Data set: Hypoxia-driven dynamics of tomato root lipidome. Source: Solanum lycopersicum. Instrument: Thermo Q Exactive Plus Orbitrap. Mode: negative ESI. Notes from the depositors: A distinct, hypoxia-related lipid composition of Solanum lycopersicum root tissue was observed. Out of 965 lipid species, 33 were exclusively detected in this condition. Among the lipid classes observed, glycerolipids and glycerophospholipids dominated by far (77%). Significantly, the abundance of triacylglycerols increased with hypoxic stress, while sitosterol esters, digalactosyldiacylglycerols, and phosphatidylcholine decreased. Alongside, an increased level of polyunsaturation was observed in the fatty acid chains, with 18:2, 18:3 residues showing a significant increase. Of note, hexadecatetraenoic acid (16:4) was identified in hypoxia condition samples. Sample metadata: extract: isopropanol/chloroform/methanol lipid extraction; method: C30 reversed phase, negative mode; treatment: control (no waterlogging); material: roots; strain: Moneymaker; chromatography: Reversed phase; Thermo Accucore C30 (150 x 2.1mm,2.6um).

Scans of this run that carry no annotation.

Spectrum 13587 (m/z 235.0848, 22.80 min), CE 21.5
89.9242;21
90.9320;53
103.9187;19
106.9273;23
128.9844;25
145.0157;100
146.9585;58
173.0098;22
178.0396;16
202.9390;49

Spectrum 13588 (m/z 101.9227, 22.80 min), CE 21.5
99.9243;82
101.9226;100

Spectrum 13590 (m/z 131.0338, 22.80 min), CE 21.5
60.9510;3
85.0644;7
87.0436;29
98.9377;8
99.9244;28
112.9678;4
113.9249;100
115.9362;4
131.0339;13

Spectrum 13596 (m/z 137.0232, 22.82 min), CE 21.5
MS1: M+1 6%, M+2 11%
93.0331;100
108.0202;9
134.8952;5
137.0235;72

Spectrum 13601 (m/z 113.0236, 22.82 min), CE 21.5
68.9942;100

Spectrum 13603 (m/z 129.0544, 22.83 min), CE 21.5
79.9632;18
85.0281;72
99.9244;100
129.0545;23

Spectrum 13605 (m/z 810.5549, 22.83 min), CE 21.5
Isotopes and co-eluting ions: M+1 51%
86.9978;3
100.9322;29
112.9841;5
115.9193;58
144.9223;100
144.9588;7
158.9744;3
211.2114;3
322.9915;3
548.7396;3

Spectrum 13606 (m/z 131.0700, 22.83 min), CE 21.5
70.9667;14
82.1168;4
85.0645;8
87.0437;27
98.9378;9
99.9242;44
113.9249;100
119.9484;4
122.1643;4

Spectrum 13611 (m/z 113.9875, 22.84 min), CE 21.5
57.0330;2
59.0486;4
68.9942;100
69.9976;83
97.9298;28
113.9876;18

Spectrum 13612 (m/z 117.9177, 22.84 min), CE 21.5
99.9243;100
100.9245;16
101.9227;5
117.9178;40

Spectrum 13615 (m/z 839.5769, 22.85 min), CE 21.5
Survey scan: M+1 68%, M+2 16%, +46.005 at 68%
163.0325;100
545.2847;18
839.5754;5

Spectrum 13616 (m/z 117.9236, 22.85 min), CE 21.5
99.9243;56
100.9244;11
101.9227;3
117.9273;100

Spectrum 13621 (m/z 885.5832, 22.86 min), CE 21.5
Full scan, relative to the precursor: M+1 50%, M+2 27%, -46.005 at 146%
163.0325;100
279.2350;3
296.1992;3
458.2485;4
465.9853;4
545.2835;38
825.5986;4
835.3123;4
839.5781;23

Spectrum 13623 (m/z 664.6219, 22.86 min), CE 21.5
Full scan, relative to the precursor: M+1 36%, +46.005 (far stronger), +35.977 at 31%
265.2173;13
366.3746;2
367.3581;12
408.3850;1
410.4005;16
422.4006;18
628.6030;4
632.5983;3
646.6136;3
664.6251;100

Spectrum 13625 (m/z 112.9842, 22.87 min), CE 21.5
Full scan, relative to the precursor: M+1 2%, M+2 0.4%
68.9942;100
112.9842;10

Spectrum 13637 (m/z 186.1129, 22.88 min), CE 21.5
57.0183;2
97.0643;4
120.1272;2
125.0959;56
141.9043;3
142.8971;16
158.8919;28
169.0865;3
180.2206;2
186.1127;100

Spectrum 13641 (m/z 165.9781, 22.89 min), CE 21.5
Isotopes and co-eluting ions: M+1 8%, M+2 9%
57.9744;1
134.0057;1
165.9780;100

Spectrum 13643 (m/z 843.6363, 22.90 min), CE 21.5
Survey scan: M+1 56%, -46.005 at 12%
100.9320;16
101.9323;4
115.9194;46
116.9193;9
158.9745;100
159.9748;25
163.0330;6
165.0285;7
517.6095;3
589.2734;3

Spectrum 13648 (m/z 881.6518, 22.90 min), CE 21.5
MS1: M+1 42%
64.8999;25
163.0325;100
219.2673;46
314.0905;24
316.1812;24
362.7944;28
464.9045;27
470.8743;27

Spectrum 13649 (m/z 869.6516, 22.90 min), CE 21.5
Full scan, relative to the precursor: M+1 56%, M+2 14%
71.0890;100
158.9748;45
279.2324;36
634.2509;32
681.2506;32
776.8352;32

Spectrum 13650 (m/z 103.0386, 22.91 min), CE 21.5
57.0331;100
59.0487;30
99.9242;22
100.9244;25
103.0383;25

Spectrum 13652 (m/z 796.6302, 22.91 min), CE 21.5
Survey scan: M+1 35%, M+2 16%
68.9942;13
70.9973;3
112.9842;100

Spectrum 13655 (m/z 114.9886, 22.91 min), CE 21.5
68.9942;17
97.9299;16
99.9244;100

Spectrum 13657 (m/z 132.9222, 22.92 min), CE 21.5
100.9321;9
115.9194;100
116.9194;4
132.9222;18

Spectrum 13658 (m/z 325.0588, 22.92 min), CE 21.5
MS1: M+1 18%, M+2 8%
161.0168;1
162.0247;29
163.0325;16
293.0868;1
325.0588;100

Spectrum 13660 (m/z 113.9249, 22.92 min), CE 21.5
57.0331;1
59.0486;2
68.9943;47
69.9976;39
70.0283;1
97.9299;12
113.9249;100

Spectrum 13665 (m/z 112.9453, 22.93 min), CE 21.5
68.9942;100

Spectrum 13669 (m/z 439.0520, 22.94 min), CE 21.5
76.0828;10
102.0108;11
106.9399;10
112.9842;80
133.0462;11
163.1803;12
263.0351;11
308.8051;11
316.2625;11
325.0578;100

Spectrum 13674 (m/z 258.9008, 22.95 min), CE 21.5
99.9242;6
200.8582;100

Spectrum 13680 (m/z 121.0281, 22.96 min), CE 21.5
94.0285;5
111.9799;3
121.0282;100
